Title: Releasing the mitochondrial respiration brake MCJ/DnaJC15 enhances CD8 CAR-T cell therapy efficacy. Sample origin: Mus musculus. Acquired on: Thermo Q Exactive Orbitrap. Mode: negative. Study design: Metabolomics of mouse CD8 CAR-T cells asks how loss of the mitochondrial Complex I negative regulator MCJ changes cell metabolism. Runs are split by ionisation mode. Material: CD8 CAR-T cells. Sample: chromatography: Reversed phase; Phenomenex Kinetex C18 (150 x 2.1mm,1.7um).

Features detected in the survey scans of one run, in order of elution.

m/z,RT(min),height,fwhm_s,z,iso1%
160.893,4.46,3.2e5,23,-,-
117.929,4.46,2.5e5,2,-,-
68.014,4.48,1.9e5,10,-,-
158.893,4.48,1.8e5,3,-,-
161.894,4.51,1.9e5,34,-,-
118.927,4.53,5.9e4,2,-,-
160.893,4.54,3.2e5,15,-,-
158.893,4.55,1.7e5,1,-,-
109.041,4.55,1.1e5,4,-,-
158.893,4.57,1.7e5,4,-,-
127.001,4.60,5.0e5,5,-,-
112.986,4.60,1.8e5,3,-,-
118.927,4.60,6.1e4,5,-,-
127.001,4.68,4.8e5,2,-,-
80.917,4.68,2.9e5,3,-,-
158.893,4.68,1.6e5,4,-,-
74.025,4.68,1.7e5,43,-,-
118.927,4.68,5.2e4,4,-,-
161.894,4.70,1.6e5,1,-,-
121.030,4.70,1.1e5,2,-,-
127.001,4.70,4.9e5,2,-,-
112.986,4.70,1.9e5,11,-,-
127.001,4.73,4.7e5,2,-,-
161.894,4.73,1.5e5,2,-,-
158.893,4.76,1.5e5,2,-,-
158.893,4.77,1.4e5,3,-,-
162.893,4.78,4.1e5,2,-,-
159.894,4.78,2.5e5,13,-,-
89.024,4.78,1.9e5,3,-,-
68.014,4.78,2.1e5,20,-,-
98.025,4.78,2.1e5,38,-,-
109.041,4.78,1.1e5,21,-,-
161.894,4.81,1.5e5,5,-,-
127.001,4.83,5.1e5,6,-,-
89.024,4.83,2.0e5,4,-,-
80.917,4.84,3.0e5,10,-,-
120.032,4.84,1.4e5,4,1,6
74.025,4.84,1.8e5,7,-,-
158.893,4.85,1.4e5,5,-,-
121.030,4.85,1.1e5,9,-,-
80.917,4.86,3.1e5,1,-,-
117.929,4.87,1.7e5,2,-,-
120.032,4.89,1.5e5,5,-,-
74.025,4.89,1.8e5,7,-,-
80.917,4.91,2.9e5,3,-,-
117.929,4.91,1.7e5,5,-,-
112.986,4.93,1.9e5,2,-,-
127.001,4.96,5.0e5,5,-,-
120.032,4.96,1.5e5,4,1,6
80.917,4.96,3.0e5,5,-,-
117.929,4.98,1.6e5,2,-,-
